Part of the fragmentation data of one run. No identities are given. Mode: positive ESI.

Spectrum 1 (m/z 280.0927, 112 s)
MZ,Rel. Int.
280.093,243
213.113,72
206.038,111
205.047,163
204.044,999
158.006,48
157.015,67
156.011,457
125.091,82
124.087,619
122.071,46
108.044,303
92.049,143

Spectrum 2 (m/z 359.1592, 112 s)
MZ,Rel. Int.
359.161,199
323.058,61
310.109,49
296.129,45
286.129,57
285.127,311
283.115,269
282.111,999
268.097,42
267.118,198
266.118,197
236.109,56
225.104,56
222.095,42
151.040,42
86.097,44

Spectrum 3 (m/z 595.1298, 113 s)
MZ,Rel. Int.
487.310,42
485.312,156
319.050,122
318.053,170
317.046,999

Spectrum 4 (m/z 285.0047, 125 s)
MZ,Rel. Int.
268.982,128
267.978,999
267.951,53
266.984,58
239.000,62
226.972,112
225.968,968
225.947,48
211.989,42
143.073,155
117.057,171
110.072,40

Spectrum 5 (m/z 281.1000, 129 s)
MZ,Rel. Int.
224.028,196
223.035,134
222.031,931
182.018,172
181.024,82
180.021,689
60.081,999

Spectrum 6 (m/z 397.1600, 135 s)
MZ,Rel. Int.
397.160,999
361.183,43

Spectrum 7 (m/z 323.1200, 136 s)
MZ,Rel. Int.
271.053,256
241.048,314
182.084,999
164.072,393
145.170,241
123.873,215
94.980,203
77.877,220

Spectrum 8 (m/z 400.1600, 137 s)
MZ,Rel. Int.
400.160,999
129.055,34
111.045,55
101.061,44
86.097,46
85.102,41
80.949,28
75.099,23
71.086,51
57.071,53

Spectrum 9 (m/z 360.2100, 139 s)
MZ,Rel. Int.
329.154,77
287.143,89
272.737,41
229.122,228
229.100,42
202.130,149
201.123,999
155.120,45
132.103,166
87.100,42
86.096,822

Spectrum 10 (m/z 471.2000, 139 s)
MZ,Rel. Int.
471.197,999
436.230,14
435.220,67
353.090,21
311.080,31
259.116,8
218.026,11
156.076,40
156.013,11
113.022,14
108.044,20

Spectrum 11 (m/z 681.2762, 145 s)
MZ,Rel. Int.
430.171,225
429.166,878
411.163,140
376.125,45
301.159,126
299.143,159
286.126,230
285.122,858
284.131,135
283.147,41
268.120,100
267.112,391
266.121,137
224.106,229
204.068,43
153.075,96
152.070,999
102.056,57

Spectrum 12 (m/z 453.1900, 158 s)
MZ,Rel. Int.
453.186,999
427.249,48
425.522,61
291.100,97
229.102,51
200.095,47
186.041,57
184.075,109
156.078,83
126.055,45
115.040,81
104.108,68

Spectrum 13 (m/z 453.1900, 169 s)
MZ,Rel. Int.
453.186,999
417.212,34
413.271,38
70.066,25

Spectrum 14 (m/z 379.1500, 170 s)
MZ,Rel. Int.
379.149,999
315.888,33
219.190,26
184.075,30
164.042,33
95.049,30
69.899,23
62.963,20

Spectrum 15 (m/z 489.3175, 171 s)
MZ,Rel. Int.
489.320,348
315.235,61
297.225,60
123.118,149
103.096,42
102.091,999
81.071,42

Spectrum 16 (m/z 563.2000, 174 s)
MZ,Rel. Int.
563.199,999
529.233,32
527.230,47
504.337,20
377.142,22
345.192,24
213.871,17
184.100,19
133.088,25
89.060,37

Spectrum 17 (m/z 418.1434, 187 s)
MZ,Rel. Int.
418.143,803
401.121,104
380.860,47
374.158,313
357.135,77
341.174,174
340.173,242
340.133,62
332.119,107
331.110,687
313.105,231
300.146,221
299.138,999
297.127,272
288.145,67
287.138,519
282.161,163
271.093,221
258.115,60
227.122,280
149.115,45
132.013,77
88.022,48
57.071,50

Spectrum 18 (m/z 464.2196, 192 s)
MZ,Rel. Int.
464.218,819
447.248,107
298.126,215
297.122,999
297.092,49
288.158,151
271.209,80
253.195,187
203.073,90

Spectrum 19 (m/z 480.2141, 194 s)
MZ,Rel. Int.
480.212,972
453.221,364
452.218,999
452.160,78
393.202,95
392.206,185
357.164,57
350.402,46
301.125,48
299.141,161
285.127,170
267.115,52
194.084,59
184.076,64
166.088,80
126.023,48
99.119,41

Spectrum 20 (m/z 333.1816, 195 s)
MZ,Rel. Int.
333.185,512
302.162,116
301.156,198
281.939,78
260.155,71
258.169,213
257.164,999
245.130,68
202.110,82
166.015,73
162.057,100
147.079,68
130.051,290
63.093,60

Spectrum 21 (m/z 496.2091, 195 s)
MZ,Rel. Int.
304.136,230
303.133,999
302.126,41
301.117,245
286.127,144
285.122,721
267.092,80
256.120,76
255.112,340
244.119,106
243.113,575
226.088,107
225.081,124
194.084,106
166.086,179
152.072,99

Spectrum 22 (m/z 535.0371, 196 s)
MZ,Rel. Int.
531.011,43
459.296,44
446.534,40
350.985,42
348.976,474
347.973,71
303.991,119
302.987,856
301.985,195
293.962,157
293.931,40
189.078,53
188.074,999
144.085,71
142.070,52
89.060,44

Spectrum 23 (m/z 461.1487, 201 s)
MZ,Rel. Int.
416.146,272
415.143,999
415.090,48
342.115,103
341.106,287
131.003,88
112.992,42

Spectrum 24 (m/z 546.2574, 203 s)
MZ,Rel. Int.
335.189,50
198.088,139
197.081,999

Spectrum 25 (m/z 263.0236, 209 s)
MZ,Rel. Int.
263.026,70
258.019,498
257.061,84
240.007,582
228.009,172
219.176,96
214.031,244
212.988,277
211.004,85
209.997,640
196.018,999
194.977,85
133.065,937
132.103,95
122.074,266
121.066,66
109.066,70
90.122,55
57.034,49
55.935,333

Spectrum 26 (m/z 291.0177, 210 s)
MZ,Rel. Int.
268.007,118
224.017,42
210.000,43
160.060,999
133.065,410
132.066,695
114.056,79
86.061,45
55.935,91

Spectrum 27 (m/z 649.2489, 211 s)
MZ,Rel. Int.
368.130,57
342.152,98
341.119,189
331.130,59
326.130,358
325.124,999
300.147,62
299.144,277
297.127,62
296.117,55
295.111,56
282.138,65
281.134,221
266.109,95
255.116,70
190.089,54

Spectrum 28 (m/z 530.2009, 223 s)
MZ,Rel. Int.
484.167,42
466.158,42
445.140,73
444.144,284
443.141,999
426.133,95
425.130,357
407.119,150
363.184,77
345.174,96
327.162,75
213.969,244
195.959,295
190.953,341
172.943,459
154.932,118

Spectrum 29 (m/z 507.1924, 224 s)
MZ,Rel. Int.
444.153,206
443.142,914
426.140,69
425.131,347
407.125,58
345.180,73
345.141,86
327.166,49
327.130,78
325.113,68
270.197,999
255.176,76
231.983,60
228.190,42
214.967,57
213.969,386
213.934,48
202.109,54
199.113,108
195.959,331
190.953,366
172.943,419
154.934,141
121.101,320
115.965,162
93.071,45

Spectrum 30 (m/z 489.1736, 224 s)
MZ,Rel. Int.
444.143,191
443.141,999
425.130,315
407.128,136
363.191,87
345.179,96
327.167,70
213.971,47
195.961,47
190.954,207
172.943,242
154.934,79

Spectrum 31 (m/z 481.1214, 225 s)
MZ,Rel. Int.
271.205,288
270.197,999
255.177,60
253.197,70
242.204,45
199.115,194
184.076,177
164.921,353
161.184,41
142.940,87
126.023,65
123.119,41
121.103,357
104.108,145
81.070,49
65.918,44

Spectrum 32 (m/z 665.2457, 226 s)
MZ,Rel. Int.
530.221,63
529.207,152
528.210,69
512.198,78
511.197,231
444.149,89
443.145,371
425.134,135
341.112,125
333.107,294
316.142,221
316.105,188
315.138,999
315.101,968
315.062,72
297.091,61
291.096,153
287.143,53
269.096,114
243.116,59
241.101,66
233.092,581
232.084,129
229.097,130
215.085,107
205.097,326
190.089,56
189.105,55
189.077,66
188.071,595
187.087,162
172.078,179
162.081,57
162.055,129
160.075,72
101.023,173

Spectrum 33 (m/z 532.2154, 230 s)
MZ,Rel. Int.
487.185,76
486.183,224
447.165,53
446.160,173
445.157,773
428.156,52
427.146,335
409.142,52
365.200,81
347.190,76
258.232,48
257.229,43
213.969,764
208.966,46
195.959,907
190.953,895
177.951,52
172.943,999
154.932,274
136.923,59
89.060,64
56.966,63

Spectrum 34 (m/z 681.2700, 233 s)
MZ,Rel. Int.
624.193,56
529.213,72
513.362,51
512.192,59
511.206,63
501.292,52
477.007,52
429.168,93
376.678,52
315.139,54
315.102,54
300.147,242
299.138,999
299.108,123
295.111,58
230.101,63
160.077,50
152.072,188
110.873,45

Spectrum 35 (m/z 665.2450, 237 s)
MZ,Rel. Int.
530.221,51
529.208,151
528.211,75
512.210,58
511.196,165
443.144,108
425.141,50
341.119,50
334.118,67
333.107,326
316.142,180
316.105,198
315.138,905
315.101,999
315.063,63
297.090,54
291.097,133
287.142,52
269.096,130
243.116,62
241.101,65
234.099,64
233.092,502
232.084,155
231.117,54
229.100,68
215.085,108
205.097,262
189.105,58
189.077,75
188.071,576
187.087,134
172.076,124
162.055,128
160.078,54
101.023,162

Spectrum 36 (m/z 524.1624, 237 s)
MZ,Rel. Int.
407.160,91
393.424,75
348.265,457
347.256,936
329.248,93
255.211,476
254.206,284
228.937,269
216.057,60
210.927,120
184.075,221
165.092,128
164.923,111
148.977,999
142.939,471
130.967,511
104.107,111
91.927,79
54.023,59

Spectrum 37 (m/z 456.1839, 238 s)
MZ,Rel. Int.
443.261,44
415.156,85
273.782,40
202.110,44
142.938,999
123.118,49

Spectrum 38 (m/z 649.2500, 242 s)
MZ,Rel. Int.
551.588,63
445.168,71
427.157,194
325.875,63
301.121,80
300.147,310
299.138,999
299.108,117
283.113,63
255.116,259
231.116,57
184.074,79
179.203,50
127.862,50
97.933,54
89.060,92

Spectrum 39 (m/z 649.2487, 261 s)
MZ,Rel. Int.
466.485,76
382.382,80
359.128,77
353.074,76
319.131,142
313.761,77
301.121,283
300.145,163
299.137,999
255.116,355
231.114,146
184.076,173

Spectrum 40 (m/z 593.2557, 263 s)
MZ,Rel. Int.
552.229,121
473.276,83
472.273,239
455.275,45
454.262,151
305.184,50
303.169,285
229.968,67
184.076,40
180.102,999
124.076,73

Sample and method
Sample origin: Homo sapiens
MS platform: Q Exactive
Preparation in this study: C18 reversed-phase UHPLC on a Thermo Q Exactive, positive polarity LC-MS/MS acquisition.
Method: C18 RP-UHPLC, positive mode, Q Exactive
Material: blood plasma
Study: ONR HumanStudy
